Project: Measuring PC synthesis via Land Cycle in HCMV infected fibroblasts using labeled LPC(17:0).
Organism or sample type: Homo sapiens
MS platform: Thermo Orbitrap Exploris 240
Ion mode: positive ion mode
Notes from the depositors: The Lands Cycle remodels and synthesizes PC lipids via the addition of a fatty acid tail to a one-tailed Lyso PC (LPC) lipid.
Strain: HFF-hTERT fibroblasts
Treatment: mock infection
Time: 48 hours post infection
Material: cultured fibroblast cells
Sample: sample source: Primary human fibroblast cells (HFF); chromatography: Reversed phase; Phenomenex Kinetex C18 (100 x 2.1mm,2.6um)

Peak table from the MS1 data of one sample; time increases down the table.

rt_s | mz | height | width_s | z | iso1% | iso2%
312 | 634.538 | 3.9e5 | 4 | 1 | 42 | -
312 | 357.281 | 3.9e5 | 8 | 1 | 28 | -
312 | 423.269 | 3.6e5 | 8 | - | - | -
312 | 397.273 | 3.4e5 | 6 | - | - | -
312 | 348.311 | 3.4e5 | 6 | 1 | 20 | -
312 | 680.450 | 3.2e5 | 7 | 1 | 32 | -
312 | 373.311 | 3.2e5 | 7 | - | - | -
312 | 432.405 | 3.0e5 | 8 | 1 | 36 | -
312 | 458.401 | 2.8e5 | 7 | 1 | 28 | -
312 | 370.303 | 2.6e5 | 11 | 1 | 16 | -
312 | 1020.777 | 2.6e5 | 5 | 1 | 65 | -
312 | 691.528 | 2.5e5 | 6 | 1 | 51 | -
312 | 537.535 | 2.4e5 | 6 | 1 | 36 | -
312 | 388.323 | 2.3e5 | 7 | 1 | 27 | -
312 | 378.266 | 2.1e5 | 8 | - | - | -
312 | 416.354 | 1.9e5 | 7 | 1 | 26 | -
312 | 421.254 | 1.7e5 | 7 | - | - | -
312 | 600.520 | 1.5e5 | 11 | 1 | 54 | -
312 | 381.167 | 1.4e5 | 40 | - | - | -
312 | 393.279 | 1.3e5 | 7 | - | - | -
312 | 266.256 | 1.3e5 | 8 | - | - | -
312 | 418.314 | 1.1e5 | 7 | - | - | -
312 | 740.552 | 1.0e5 | 6 | 1 | 63 | -
312 | 371.296 | 9.6e4 | 7 | - | - | -
312 | 340.394 | 9.5e4 | 6 | - | - | -
312 | 708.543 | 8.8e4 | 4 | - | - | -
312 | 221.226 | 8.6e4 | 6 | - | - | -
312 | 400.181 | 8.3e4 | 55 | - | - | -
312 | 440.284 | 8.3e4 | 6 | - | - | -
312 | 537.219 | 7.5e4 | 5 | - | - | -
312 | 356.297 | 7.0e4 | 6 | - | - | -
312 | 445.251 | 6.6e4 | 8 | - | - | -
313 | 422.273 | 2.2e5 | 6 | - | - | -
313 | 273.091 | 1.7e5 | 9 | 1 | 24 | -
313 | 642.515 | 1.5e5 | 5 | 1 | 53 | -
313 | 483.224 | 1.2e5 | 7 | - | - | -
313 | 398.335 | 1.1e5 | 5 | - | - | -
313 | 551.390 | 9.8e4 | 8 | - | - | -
313 | 341.269 | 9.7e4 | 9 | - | - | -
313 | 753.546 | 8.0e4 | 5 | - | - | -
313 | 720.481 | 7.8e4 | 8 | - | - | -
313 | 271.263 | 7.3e4 | 7 | - | - | -
313 | 467.276 | 7.1e4 | 6 | - | - | -
313 | 457.405 | 6.4e4 | 6 | - | - | -
313 | 285.221 | 6.3e4 | 9 | - | - | -
313 | 247.242 | 2.0e5 | 8 | - | - | -
313 | 625.237 | 1.0e5 | 11 | - | - | -
313 | 751.560 | 7.5e4 | 6 | 1 | 75 | -
314 | 265.253 | 5.5e5 | 8 | - | - | -
314 | 563.551 | 3.6e5 | 6 | 1 | 43 | -
314 | 387.327 | 6.6e4 | 6 | - | - | -
315 | 304.261 | 7.4e5 | 7 | 1 | 20 | -
315 | 383.400 | 1.7e5 | 6 | - | - | -
315 | 696.525 | 1.7e5 | 4 | 1 | 46 | -
315 | 565.567 | 8.8e4 | 6 | - | - | -
315 | 663.443 | 7.0e4 | 8 | - | - | -
315 | 704.486 | 6.4e5 | 10 | 1 | 41 | -
315 | 550.387 | 3.2e5 | 8 | - | - | -
315 | 1078.819 | 2.5e5 | 6 | 1 | 60 | 19
315 | 560.416 | 2.4e5 | 5 | 1 | 41 | -
315 | 703.539 | 1.8e5 | 10 | - | - | -
315 | 598.489 | 1.6e5 | 6 | 1 | 32 | -
315 | 700.253 | 9.0e4 | 9 | - | - | -
315 | 347.316 | 7.8e4 | 5 | - | - | -
315 | 644.511 | 6.5e4 | 3 | - | - | -
316 | 548.426 | 6.3e5 | 5 | 2 | 59 | -
316 | 652.499 | 1.5e5 | 6 | 1 | 37 | -
316 | 565.371 | 8.8e4 | 5 | - | - | -
316 | 769.547 | 8.7e4 | 3 | - | - | -
316 | 303.232 | 6.2e4 | 10 | - | - | -
317 | 343.169 | 1.4e5 | 10 | 1 | 27 | -
317 | 708.481 | 9.2e4 | 13 | 1 | 37 | -
318 | 660.468 | 2.0e5 | 5 | 1 | 52 | -
318 | 554.463 | 1.2e5 | 6 | 1 | 49 | -
318 | 704.541 | 7.4e4 | 12 | 1 | 30 | -
318 | 747.534 | 6.6e4 | 4 | 1 | 68 | -
318 | 303.289 | 1.9e5 | 6 | 1 | 20 | -
318 | 706.466 | 1.9e5 | 7 | 1 | 38 | -
318 | 725.521 | 9.3e4 | 5 | 2 | 79 | -
318 | 374.290 | 6.9e4 | 6 | - | - | -
319 | 357.300 | 1.5e5 | 9 | 1 | 34 | -
319 | 714.471 | 1.1e5 | 10 | 1 | 47 | -
320 | 696.481 | 6.0e5 | 7 | 1 | 38 | 8
320 | 270.279 | 3.2e5 | 8 | 1 | 22 | -
320 | 679.474 | 2.8e5 | 9 | - | - | -
320 | 664.455 | 2.7e5 | 16 | 1 | 41 | -
320 | 415.144 | 1.5e5 | 7 | 1 | 30 | -
320 | 608.473 | 1.4e5 | 4 | 1 | 36 | -
320 | 703.508 | 1.1e5 | 6 | 2 | 90 | -
320 | 760.521 | 9.9e4 | 5 | 1 | 49 | -
320 | 568.934 | 9.3e4 | 5 | 2 | 58 | -
320 | 294.279 | 8.5e4 | 7 | - | - | -
320 | 1136.861 | 1.9e5 | 6 | 1 | 71 | 26
320 | 533.280 | 9.9e4 | 6 | - | - | -
321 | 577.447 | 8.6e5 | 5 | 2 | 56 | -
321 | 339.289 | 9.9e4 | 11 | 1 | 25 | -
321 | 510.436 | 8.3e4 | 5 | - | - | -
322 | 391.342 | 4.2e5 | 6 | 1 | 23 | -
322 | 379.282 | 2.6e5 | 8 | - | - | -
322 | 681.495 | 1.7e5 | 4 | 2 | 63 | -
322 | 439.320 | 1.1e5 | 6 | 1 | 21 | -
322 | 678.471 | 7.9e5 | 12 | - | - | -
322 | 466.329 | 1.8e5 | 6 | 1 | 35 | -
322 | 408.368 | 1.3e5 | 6 | 1 | 32 | -
322 | 564.447 | 9.7e4 | 4 | 1 | 29 | -
322 | 492.462 | 9.6e4 | 6 | 1 | 25 | -
322 | 488.312 | 8.7e4 | 5 | - | - | -
322 | 680.477 | 7.1e4 | 20 | - | - | -
323 | 659.482 | 2.5e5 | 4 | 2 | 79 | -
323 | 383.313 | 1.2e5 | 6 | 1 | 34 | -
324 | 674.484 | 2.7e5 | 4 | 1 | 46 | 8
324 | 637.469 | 2.4e5 | 5 | 2 | 78 | -
324 | 622.515 | 7.4e4 | 24 | - | - | -
325 | 487.447 | 4.5e5 | 6 | 1 | 30 | -
325 | 774.536 | 1.8e5 | 5 | 1 | 50 | 19
325 | 356.327 | 1.3e5 | 6 | 1 | 26 | -
325 | 597.955 | 9.1e4 | 4 | 2 | 64 | -
325 | 473.431 | 9.1e4 | 5 | 1 | 32 | -
325 | 740.486 | 7.5e4 | 11 | 1 | 42 | -
325 | 410.472 | 6.2e4 | 6 | - | - | -
325 | 722.497 | 4.1e5 | 7 | 1 | 44 | 9
325 | 615.455 | 3.1e5 | 4 | 2 | 65 | -
325 | 378.309 | 1.6e5 | 6 | 1 | 20 | -
325 | 1194.902 | 1.6e5 | 4 | 1 | 64 | 27
325 | 690.471 | 1.6e5 | 26 | 1 | 47 | -
325 | 874.588 | 1.3e5 | 4 | 1 | 57 | 26
325 | 408.308 | 8.0e4 | 6 | - | - | -
325 | 457.448 | 6.7e4 | 5 | - | - | -
325 | 228.196 | 6.5e4 | 5 | - | - | -
326 | 367.282 | 7.4e5 | 6 | 1 | 24 | -
326 | 327.289 | 4.9e5 | 6 | 1 | 24 | -
326 | 345.300 | 3.1e5 | 6 | 1 | 23 | -
326 | 393.278 | 6.5e4 | 5 | - | - | -
327 | 369.348 | 3.4e5 | 6 | 1 | 26 | -
327 | 593.442 | 3.2e5 | 4 | 2 | 67 | -
327 | 419.236 | 2.2e5 | 6 | 1 | 37 | -
327 | 388.323 | 6.8e4 | 6 | 1 | 33 | -
327 | 520.361 | 6.4e4 | 17 | 1 | 51 | -
327 | 439.339 | 2.1e5 | 6 | 1 | 34 | -
327 | 417.358 | 7.4e4 | 6 | - | - | -
328 | 361.331 | 3.3e5 | 6 | 1 | 23 | -
328 | 571.429 | 3.4e5 | 4 | 2 | 53 | -
328 | 635.330 | 1.9e5 | 6 | 1 | 39 | -
328 | 1252.944 | 1.0e5 | 5 | 1 | 77 | 27
328 | 298.310 | 7.2e4 | 6 | - | - | -
328 | 399.366 | 6.8e4 | 38 | - | - | -
329 | 450.379 | 4.3e5 | 5 | 1 | 32 | -
329 | 788.552 | 2.7e5 | 4 | 1 | 48 | -
329 | 534.473 | 2.1e5 | 5 | 1 | 30 | -
329 | 433.352 | 1.8e5 | 5 | 1 | 31 | -
329 | 481.330 | 1.3e5 | 5 | 1 | 35 | -
329 | 441.337 | 1.3e5 | 6 | 1 | 25 | -
329 | 372.347 | 1.1e5 | 8 | - | - | -
329 | 499.341 | 7.8e4 | 4 | - | - | -
330 | 296.295 | 1.9e5 | 6 | 1 | 27 | -
330 | 888.604 | 1.7e5 | 4 | 1 | 65 | 23
330 | 508.376 | 8.1e4 | 11 | - | - | -
330 | 311.295 | 7.8e4 | 11 | - | - | -
330 | 492.426 | 6.7e4 | 11 | - | - | -
330 | 549.416 | 2.6e5 | 4 | 2 | 54 | -
330 | 988.657 | 1.1e5 | 4 | 1 | 58 | 26
331 | 1311.988 | 6.5e4 | 4 | - | - | -
332 | 527.403 | 2.2e5 | 4 | 2 | 49 | -
332 | 283.263 | 1.3e5 | 16 | - | - | -
332 | 487.447 | 4.5e5 | 5 | 1 | 27 | -
332 | 317.305 | 3.2e5 | 5 | 1 | 24 | -
332 | 337.271 | 1.7e5 | 5 | - | - | -
332 | 309.279 | 1.3e5 | 8 | - | - | -
333 | 538.195 | 2.1e5 | 4 | - | - | -
333 | 397.292 | 1.6e5 | 6 | - | - | -
333 | 1310.985 | 9.0e4 | 4 | - | - | -
333 | 476.431 | 8.1e4 | 6 | - | - | -
334 | 489.225 | 1.4e5 | 91 | - | - | -
334 | 417.336 | 1.2e5 | 8 | - | - | -
334 | 505.390 | 1.2e5 | 6 | 2 | 81 | -
334 | 368.247 | 9.4e4 | 4 | - | - | -
334 | 395.226 | 8.3e4 | 12 | - | - | -
334 | 441.298 | 7.7e4 | 23 | - | - | -
334 | 707.505 | 6.9e4 | 7 | - | - | -
334 | 902.619 | 2.1e5 | 4 | 1 | 77 | -
334 | 539.551 | 1.5e5 | 5 | - | - | -
334 | 610.406 | 1.1e5 | 4 | 2 | 92 | -
334 | 732.517 | 1.1e5 | 12 | - | - | -
334 | 1102.726 | 9.5e4 | 3 | - | - | -
334 | 315.232 | 8.2e4 | 5 | - | - | -
334 | 992.745 | 7.6e4 | 3 | - | - | -
334 | 327.174 | 7.2e4 | 6 | - | - | -
335 | 589.564 | 3.9e5 | 4 | 1 | 40 | -
335 | 385.415 | 2.9e5 | 4 | - | - | -
335 | 1002.672 | 2.6e5 | 6 | 1 | 60 | 22
335 | 709.594 | 2.2e5 | 5 | - | - | -
335 | 342.337 | 1.8e5 | 5 | - | - | -
335 | 363.252 | 1.3e5 | 6 | - | - | -
335 | 1369.027 | 1.2e5 | 3 | - | - | -
335 | 948.719 | 9.8e4 | 3 | - | - | -
335 | 453.224 | 8.9e4 | 4 | - | - | -
335 | 530.421 | 8.8e4 | 6 | - | - | -
335 | 560.379 | 8.6e4 | 5 | - | - | -
335 | 542.426 | 7.0e4 | 5 | - | - | -
335 | 431.169 | 1.4e5 | 3 | - | - | -
335 | 483.376 | 1.3e5 | 4 | - | - | -
335 | 499.157 | 8.7e4 | 4 | - | - | -
335 | 483.347 | 8.7e4 | 21 | - | - | -
336 | 414.270 | 2.2e5 | 4 | - | - | -
336 | 355.252 | 1.9e5 | 3 | - | - | -
336 | 363.182 | 1.2e5 | 3 | - | - | -
336 | 370.303 | 7.9e4 | 5 | - | - | -
336 | 708.481 | 7.0e4 | 4 | - | - | -
336 | 344.352 | 6.7e4 | 4 | - | - | -
337 | 692.486 | 3.2e5 | 8 | - | - | -
337 | 386.399 | 1.6e5 | 3 | - | - | -
337 | 285.094 | 1.3e5 | 4 | - | - | -
337 | 688.200 | 6.7e4 | 13 | - | - | -
337 | 664.585 | 5.5e5 | 4 | 1 | 42 | -
337 | 653.503 | 3.1e5 | 4 | - | - | -
337 | 449.341 | 2.4e5 | 9 | - | - | -
337 | 904.693 | 2.1e5 | 3 | - | - | -
337 | 483.271 | 1.2e5 | 6 | - | - | -
337 | 693.614 | 1.1e5 | 7 | - | - | -
337 | 812.587 | 1.1e5 | 4 | - | - | -
338 | 365.303 | 8.3e5 | 5 | - | - | -
338 | 451.300 | 8.3e5 | 8 | - | - | -
338 | 406.298 | 6.5e5 | 8 | - | - | -
338 | 1107.934 | 5.6e5 | 6 | - | - | -
338 | 421.309 | 3.9e5 | 8 | - | - | -
338 | 772.591 | 3.7e5 | 2 | - | - | -
338 | 642.603 | 3.7e5 | 3 | - | - | -
338 | 617.414 | 3.4e5 | 5 | - | - | -
338 | 805.616 | 3.0e5 | 5 | - | - | -
338 | 1016.688 | 3.0e5 | 4 | - | - | -
338 | 727.644 | 2.9e5 | 6 | 1 | 70 | -
338 | 810.734 | 2.1e5 | 3 | - | - | -
338 | 1085.875 | 1.7e5 | 5 | - | - | -
338 | 721.490 | 1.4e5 | 4 | - | - | -
339 | 1113.887 | 7.3e5 | 4 | 1 | 64 | -
339 | 785.686 | 6.8e5 | 5 | 1 | 29 | -
339 | 384.316 | 6.3e5 | 4 | - | - | -
339 | 791.599 | 6.1e5 | 6 | 1 | 46 | -
339 | 1467.242 | 5.5e5 | 4 | 1 | 107 | 44
339 | 811.717 | 5.5e5 | 5 | - | - | -
339 | 449.285 | 5.5e5 | 8 | - | - | -
339 | 746.533 | 5.1e5 | 9 | - | - | -
339 | 343.321 | 4.6e5 | 5 | - | - | -
339 | 726.641 | 3.3e5 | 4 | - | - | -
339 | 250.261 | 2.6e5 | 4 | - | - | -
339 | 1179.879 | 2.5e5 | 5 | - | - | -
339 | 698.255 | 2.4e5 | 11 | - | - | -
339 | 860.666 | 2.0e5 | 5 | - | - | -
339 | 762.528 | 1.9e5 | 6 | - | - | -
339 | 423.268 | 1.8e5 | 6 | - | - | -
339 | 785.648 | 1.6e5 | 4 | - | - | -
339 | 485.272 | 1.5e5 | 8 | - | - | -
339 | 769.574 | 8.8e5 | 6 | 1 | 35 | -
339 | 725.610 | 7.9e5 | 3 | 1 | 61 | -
339 | 397.272 | 7.2e5 | 6 | 1 | 39 | -
339 | 763.565 | 6.4e5 | 5 | 1 | 58 | -
339 | 764.606 | 6.0e5 | 6 | - | - | -
339 | 327.326 | 5.3e5 | 5 | - | - | -
339 | 786.644 | 3.9e5 | 4 | - | - | -
339 | 783.687 | 3.6e5 | 6 | - | - | -
339 | 1466.243 | 3.2e5 | 3 | - | - | -
339 | 718.501 | 3.2e5 | 7 | - | - | -
339 | 770.534 | 3.0e5 | 6 | 1 | 55 | -
339 | 678.471 | 2.8e5 | 6 | - | - | -
339 | 345.337 | 2.4e5 | 4 | - | - | -
339 | 1471.197 | 2.3e5 | 3 | - | - | -
339 | 429.319 | 2.2e5 | 6 | - | - | -
339 | 1012.814 | 2.1e5 | 2 | - | - | -
339 | 719.579 | 2.1e5 | 6 | 1 | 58 | -
339 | 445.349 | 2.1e5 | 5 | - | - | -
339 | 546.436 | 1.6e5 | 4 | - | - | -
340 | 249.258 | 8.6e5 | 4 | - | - | -
340 | 537.191 | 7.8e5 | 5 | 1 | 38 | -
340 | 441.338 | 6.4e5 | 4 | - | - | -
340 | 1472.196 | 5.9e5 | 4 | 1 | 86 | -
340 | 368.425 | 5.8e5 | 6 | 1 | 27 | -
340 | 299.294 | 5.5e5 | 4 | - | - | -
340 | 783.614 | 4.4e5 | 6 | 1 | 70 | -
340 | 706.603 | 4.4e5 | 4 | - | - | -
340 | 693.455 | 4.3e5 | 3 | - | - | -
340 | 734.533 | 4.2e5 | 6 | 1 | 60 | -
340 | 511.255 | 3.2e5 | 6 | - | - | -
340 | 750.528 | 3.2e5 | 5 | - | - | -
340 | 724.512 | 3.0e5 | 8 | - | - | -
340 | 768.577 | 2.9e5 | 4 | - | - | -
340 | 469.311 | 2.9e5 | 7 | - | - | -
340 | 420.349 | 2.9e5 | 5 | - | - | -
340 | 713.627 | 2.9e5 | 4 | - | - | -
340 | 384.327 | 2.9e5 | 5 | - | - | -
340 | 452.304 | 2.8e5 | 6 | - | - | -
340 | 689.503 | 2.6e5 | 3 | - | - | -
340 | 688.499 | 2.4e5 | 6 | - | - | -
340 | 799.700 | 2.4e5 | 4 | - | - | -
340 | 790.602 | 2.3e5 | 5 | - | - | -
340 | 724.612 | 2.0e5 | 4 | - | - | -
340 | 468.315 | 1.9e5 | 6 | - | - | -
340 | 466.258 | 1.8e5 | 9 | - | - | -
340 | 1081.923 | 1.8e5 | 6 | - | - | -
340 | 355.070 | 1.7e5 | 12 | - | - | -
340 | 419.262 | 1.5e5 | 9 | - | - | -
340 | 624.421 | 3.5e5 | 3 | 2 | 74 | -
340 | 418.389 | 2.8e5 | 6 | - | - | -
340 | 579.421 | 2.0e5 | 4 | - | - | -
340 | 423.214 | 2.0e5 | 96 | - | - | -
340 | 464.264 | 1.8e5 | 3 | - | - | -
340 | 253.105 | 1.4e5 | 7 | - | - | -
340 | 517.272 | 1.1e5 | 6 | - | - | -
341 | 443.268 | 6.4e5 | 7 | 1 | 28 | -
341 | 424.308 | 4.6e5 | 6 | - | - | -
341 | 450.304 | 4.1e5 | 8 | - | - | -
341 | 674.447 | 3.8e5 | 3 | 2 | 50 | -
341 | 446.420 | 3.4e5 | 6 | - | - | -
341 | 398.363 | 2.9e5 | 8 | - | - | -
341 | 485.436 | 2.8e5 | 7 | - | - | -
341 | 824.715 | 2.3e5 | 6 | - | - | -
341 | 441.373 | 2.2e5 | 4 | - | - | -
341 | 756.651 | 2.2e5 | 5 | - | - | -
341 | 450.289 | 2.2e5 | 6 | - | - | -
341 | 706.502 | 1.9e5 | 6 | - | - | -
341 | 813.581 | 1.7e5 | 6 | - | - | -
342 | 486.432 | 8.7e5 | 8 | 1 | 33 | -
342 | 418.259 | 5.9e5 | 8 | - | - | -
342 | 415.358 | 5.7e5 | 5 | - | - | -
342 | 443.389 | 5.0e5 | 6 | - | - | -
342 | 720.517 | 3.5e5 | 6 | 1 | 55 | -
342 | 446.345 | 3.4e5 | 7 | - | - | -
342 | 807.593 | 3.3e5 | 6 | - | - | -
342 | 399.328 | 3.3e5 | 7 | - | - | -
342 | 578.418 | 2.9e5 | 7 | - | - | -
342 | 465.249 | 2.8e5 | 8 | - | - | -
342 | 500.448 | 2.7e5 | 6 | - | - | -
342 | 528.479 | 2.5e5 | 6 | - | - | -
342 | 744.516 | 2.5e5 | 6 | - | - | -
342 | 852.727 | 2.3e5 | 8 | - | - | -
342 | 594.160 | 2.3e5 | 5 | - | - | -
342 | 731.481 | 2.3e5 | 3 | 2 | 88 | -
342 | 428.280 | 1.8e5 | 9 | - | - | -
342 | 531.444 | 1.7e5 | 3 | - | - | -
342 | 472.417 | 1.7e5 | 2 | - | - | -
342 | 533.237 | 1.3e5 | 3 | - | - | -
342 | 495.308 | 1.2e5 | 6 | - | - | -
342 | 732.517 | 8.8e4 | 31 | - | - | -
342 | 771.575 | 7.7e5 | 5 | 1 | 48 | -
342 | 798.721 | 3.6e5 | 3 | 1 | 54 | -
342 | 732.553 | 1.8e5 | 9 | - | - | -
342 | 526.407 | 1.5e5 | 4 | - | - | -
342 | 702.213 | 1.5e5 | 4 | - | - | -
342 | 483.272 | 1.3e5 | 14 | - | - | -
343 | 429.276 | 7.1e5 | 4 | 1 | 25 | -
343 | 780.594 | 6.8e5 | 6 | 2 | 105 | -
343 | 722.532 | 3.7e5 | 9 | 1 | 64 | -
343 | 772.615 | 1.5e5 | 4 | - | - | -
343 | 704.486 | 1.2e5 | 6 | - | - | -
344 | 681.455 | 2.7e5 | 3 | 2 | 92 | -
344 | 631.930 | 1.2e5 | 3 | 2 | 54 | -
344 | 678.586 | 7.3e4 | 4 | - | - | -
344 | 764.544 | 1.4e5 | 10 | - | - | -
344 | 789.017 | 1.2e5 | 4 | 2 | 70 | -
344 | 1126.692 | 1.1e5 | 3 | - | - | -
344 | 1147.672 | 1.1e5 | 3 | 1 | 62 | -
345 | 402.322 | 4.1e5 | 4 | 1 | 22 | -
345 | 342.337 | 6.4e4 | 8 | - | - | -
345 | 809.612 | 3.6e5 | 10 | 2 | 94 | -
345 | 738.489 | 1.7e5 | 4 | 2 | 116 | -
345 | 622.444 | 1.2e5 | 5 | 1 | 34 | -
345 | 728.589 | 1.2e5 | 4 | 1 | 50 | -
345 | 545.754 | 1.1e5 | 5 | - | - | -
345 | 306.277 | 1.0e5 | 11 | - | - | -
345 | 486.416 | 7.7e4 | 3 | - | - | -
345 | 439.357 | 7.3e4 | 4 | - | - | -
345 | 327.227 | 6.3e4 | 4 | - | - | -
346 | 688.463 | 1.2e5 | 4 | 2 | 80 | -
346 | 394.347 | 1.1e5 | 7 | - | - | -
346 | 811.120 | 8.9e4 | 4 | - | - | -
346 | 765.547 | 7.5e4 | 4 | - | - | -
346 | 719.630 | 7.2e4 | 6 | - | - | -
346 | 733.555 | 6.7e4 | 12 | 1 | 49 | -
346 | 604.434 | 6.5e4 | 7 | - | - | -
347 | 616.463 | 2.5e5 | 6 | 1 | 35 | -
347 | 441.355 | 2.1e5 | 5 | 1 | 30 | -
347 | 845.549 | 1.3e5 | 3 | 2 | 101 | -
347 | 331.321 | 1.1e5 | 5 | - | - | -
347 | 419.373 | 9.2e4 | 4 | - | - | -
347 | 896.077 | 7.7e4 | 3 | 2 | 59 | -
347 | 423.323 | 3.4e5 | 4 | 1 | 29 | -
347 | 402.346 | 3.0e5 | 4 | 1 | 16 | -
347 | 838.636 | 2.0e5 | 6 | 2 | 99 | -
347 | 795.523 | 1.2e5 | 4 | 2 | 96 | -
347 | 502.462 | 6.2e4 | 4 | - | - | -
348 | 400.415 | 1.4e5 | 4 | 1 | 25 | -
348 | 494.361 | 1.2e5 | 5 | - | - | -
348 | 684.562 | 8.4e4 | 4 | - | - | -
348 | 268.264 | 6.6e4 | 8 | - | - | -
349 | 745.497 | 8.2e4 | 4 | 2 | 109 | -
349 | 336.326 | 3.2e5 | 5 | 1 | 21 | -
349 | 240.269 | 2.0e5 | 9 | - | - | -
349 | 852.558 | 1.1e5 | 3 | 2 | 79 | -
349 | 584.449 | 7.5e4 | 6 | 3 | 122 | -
349 | 1151.704 | 6.9e4 | 5 | 1 | 70 | -
349 | 820.605 | 6.5e4 | 14 | 1 | 57 | -
